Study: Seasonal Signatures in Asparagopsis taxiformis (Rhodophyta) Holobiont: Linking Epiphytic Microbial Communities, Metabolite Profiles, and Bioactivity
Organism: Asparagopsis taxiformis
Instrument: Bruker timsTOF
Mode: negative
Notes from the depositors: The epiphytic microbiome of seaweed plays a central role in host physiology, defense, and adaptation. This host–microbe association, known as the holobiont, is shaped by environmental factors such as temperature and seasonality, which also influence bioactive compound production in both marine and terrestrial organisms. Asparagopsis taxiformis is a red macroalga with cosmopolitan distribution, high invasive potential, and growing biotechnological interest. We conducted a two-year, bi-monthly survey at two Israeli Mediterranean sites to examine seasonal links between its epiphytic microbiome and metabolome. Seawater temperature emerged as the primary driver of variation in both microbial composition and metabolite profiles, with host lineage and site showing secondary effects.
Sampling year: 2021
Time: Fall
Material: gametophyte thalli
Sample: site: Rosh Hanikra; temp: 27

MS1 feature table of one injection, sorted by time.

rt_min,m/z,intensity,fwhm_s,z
5.35,390.6835,2.7e3,38,-
5.35,274.8211,2.4e3,71,-
5.35,434.6918,2.0e3,33,-
5.35,640.5967,1.4e3,9,-
5.38,418.6778,4.9e3,31,-
5.38,230.8309,4.4e3,42,-
5.38,225.1498,3.6e3,9,-
5.38,610.6852,2.7e3,7,-
5.38,608.6890,2.6e3,12,-
5.38,221.0672,2.4e3,33,-
5.38,476.7485,2.1e3,7,-
5.38,388.6855,1.7e3,26,-
5.38,508.7915,1.6e3,20,-
5.38,255.2333,1.2e3,9,-
5.41,482.7756,6.1e3,15,-
5.41,548.7864,5.8e3,9,-
5.41,419.7407,5.8e3,7,-
5.41,550.7844,5.5e3,9,-
5.41,480.7773,5.0e3,15,1
5.41,500.8026,3.9e3,11,-
5.41,502.7997,3.7e3,9,-
5.41,623.5180,3.0e3,11,-
5.41,432.6936,2.8e3,42,-
5.41,625.5154,2.6e3,11,-
5.41,308.7595,2.5e3,35,-
5.41,546.7880,2.3e3,7,-
5.41,570.6891,2.2e3,26,-
5.41,484.7735,2.2e3,14,-
5.41,430.6959,2.0e3,31,-
5.41,638.5993,1.9e3,11,-
5.41,498.1261,1.9e3,7,-
5.41,479.7807,1.7e3,9,-
5.41,500.1258,1.6e3,9,-
5.44,416.6800,4.0e3,40,-
5.44,440.1821,3.4e3,7,-
5.44,420.6758,3.3e3,31,-
5.44,352.8490,2.1e3,32,-
5.44,243.8439,1.9e3,9,-
5.44,478.7788,1.8e3,16,-
5.44,516.7596,1.0e3,16,-
5.47,600.6829,7.6e3,11,-
5.47,486.6696,7.4e3,8,-
5.47,478.6769,7.0e3,8,-
5.47,596.6862,7.0e3,11,-
5.47,268.8279,6.0e3,9,-
5.47,468.7599,5.6e3,16,-
5.47,394.7252,4.8e3,8,-
5.47,678.6119,3.8e3,11,-
5.47,680.6085,3.5e3,11,-
5.47,270.8260,3.1e3,9,-
5.47,676.6134,2.5e3,15,-
5.47,470.7730,2.4e3,20,-
5.47,266.8300,2.4e3,14,-
5.47,470.7595,2.3e3,13,-
5.47,594.6878,2.2e3,9,-
5.47,253.1086,2.1e3,58,-
5.47,682.6069,2.0e3,8,-
5.47,508.6707,1.6e3,9,-
5.50,462.6690,7.5e3,9,-
5.50,202.0512,6.8e3,9,-
5.50,458.6725,6.5e3,8,-
5.50,642.5086,5.0e3,9,-
5.50,640.5101,4.1e3,8,-
5.50,644.5054,4.0e3,8,-
5.50,602.6806,2.1e3,26,-
5.50,446.7550,1.9e3,9,-
5.50,621.0220,1.9e3,17,-
5.50,448.7549,1.7e3,13,-
5.50,562.5826,1.3e3,11,-
5.53,412.6681,5.5e3,9,-
5.53,309.1708,4.5e3,15,-
5.53,410.6706,4.2e3,9,-
5.53,144.9648,1.6e3,75,-
5.53,474.7685,1.5e3,20,-
5.53,332.7275,1.3e3,13,-
5.57,671.5035,7.6e3,11,-
5.57,428.8478,7.5e3,9,-
5.57,424.8524,7.4e3,8,-
5.57,456.6591,3.6e3,9,-
5.57,566.6945,3.6e3,15,-
5.57,564.6962,3.4e3,8,-
5.57,717.4910,3.1e3,7,-
5.57,568.6904,2.6e3,22,-
5.57,520.6712,2.4e3,55,-
5.57,464.7635,2.2e3,11,-
5.57,504.6799,2.0e3,13,-
5.57,562.6995,1.8e3,23,-
5.57,244.8284,1.4e3,18,-
5.60,502.6818,7.3e3,9,-
5.60,385.8567,6.7e3,9,-
5.60,466.7621,5.7e3,17,1
5.60,669.5060,5.6e3,9,-
5.60,673.5012,5.4e3,11,-
5.60,291.8304,4.4e3,11,-
5.60,289.8323,4.3e3,11,-
5.60,688.4968,2.5e3,9,-
5.60,690.4943,2.5e3,7,-
5.60,719.4897,2.0e3,7,-
5.60,440.6808,1.6e3,11,-
5.60,630.5923,1.5e3,20,-
5.60,675.4982,1.5e3,7,-
5.60,402.7461,1.3e3,13,-
5.60,204.9134,1.2e3,7,-
5.63,472.8377,7.4e3,9,-
5.63,498.6478,4.4e3,7,-
5.63,414.6826,2.4e3,46,-
5.63,534.9850,1.5e3,7,-
5.65,359.9916,4.3e3,7,-
5.65,630.7076,3.7e3,9,-
5.65,632.7087,2.5e3,7,-
5.65,654.5899,1.3e3,7,-
5.68,526.6809,7.8e3,17,-
5.68,398.6696,7.3e3,11,-
5.68,522.6841,7.3e3,11,-
5.68,402.6653,6.4e3,11,-
5.68,498.6319,5.6e3,6,-
5.68,418.7148,4.7e3,9,-
5.68,500.6437,4.5e3,11,-
5.68,486.6228,4.5e3,7,-
5.68,416.7159,3.5e3,7,-
5.68,488.6205,3.3e3,7,-
5.68,450.7445,3.0e3,7,-
5.68,492.6353,2.5e3,7,-
5.68,476.7391,2.4e3,7,-
5.68,674.4973,2.1e3,13,-
5.68,502.6402,2.0e3,7,-
5.68,494.7323,1.9e3,20,-
5.72,526.5775,6.7e3,9,-
5.72,452.7439,5.2e3,11,-
5.72,454.7430,5.0e3,11,-
5.72,250.7540,4.3e3,11,-
5.72,195.1389,4.3e3,7,-
5.72,252.7517,4.0e3,11,-
5.72,536.6835,3.5e3,13,-
5.72,420.7127,3.4e3,9,-
5.72,544.6743,3.1e3,11,-
5.72,338.8519,2.8e3,17,-
5.72,676.4941,2.1e3,15,-
5.72,290.8162,1.7e3,25,-
5.72,422.7101,1.5e3,7,-
5.72,546.6711,1.2e3,13,-
5.75,298.9199,6.2e3,8,-
5.75,300.9178,6.1e3,8,-
5.75,664.4929,5.2e3,9,-
5.75,584.6955,4.9e3,27,-
5.75,662.4943,4.7e3,9,-
5.75,666.4909,4.4e3,9,-
5.75,362.8583,3.9e3,29,-
5.75,458.7547,3.3e3,8,-
5.75,678.6281,2.3e3,13,-
5.75,678.4929,1.9e3,13,-
5.75,402.7058,1.9e3,7,-
5.78,534.7288,6.5e3,9,-
5.78,530.7755,6.0e3,9,-
5.78,532.7736,6.0e3,9,-
5.78,530.6765,4.7e3,8,-
5.78,243.1603,4.1e3,9,-
5.78,562.6880,3.5e3,24,-
5.78,564.6863,2.7e3,25,-
5.78,676.6318,2.6e3,13,-
5.78,528.7782,2.1e3,8,-
5.78,320.7593,1.5e3,20,-
5.78,360.8197,1.3e3,9,-
5.78,627.9357,1.1e3,11,-
5.81,528.7356,3.9e3,9,-
5.81,632.6941,2.4e3,8,-
5.81,477.7429,1.7e3,17,-
5.81,627.0717,1.3e3,14,-
5.81,625.5147,1.2e3,20,-
5.81,627.2908,1.2e3,14,-
5.84,750.5311,7.7e3,11,1
5.84,478.7423,7.0e3,64,-
5.84,748.5328,6.4e3,11,1
5.84,262.9010,5.7e3,14,1
5.84,510.7880,5.1e3,11,-
5.84,562.7350,4.9e3,6,-
5.84,313.8183,4.9e3,10,-
5.84,391.7461,4.8e3,9,-
5.84,494.7569,4.6e3,9,-
5.84,522.7521,4.4e3,9,-
5.84,594.5775,3.1e3,15,-
5.84,746.5355,3.0e3,9,1
5.84,234.9060,2.9e3,14,-
5.84,483.7403,2.9e3,21,-
5.84,472.6544,2.6e3,9,-
5.84,754.5273,2.6e3,8,-
5.84,592.5795,2.4e3,22,-
5.84,236.9038,2.3e3,8,-
5.84,114.9844,2.3e3,9,-
5.84,390.7953,2.0e3,22,-
5.84,322.7573,1.8e3,36,-
5.84,627.0054,1.4e3,17,-
5.84,625.2295,1.2e3,11,-
5.84,625.2671,1.1e3,9,-
5.87,239.1294,7.1e3,7,-
5.87,524.7496,4.8e3,9,-
5.87,167.1078,4.7e3,7,-
5.87,546.5906,4.6e3,25,-
5.87,512.7860,4.5e3,11,-
5.87,548.5885,3.1e3,12,-
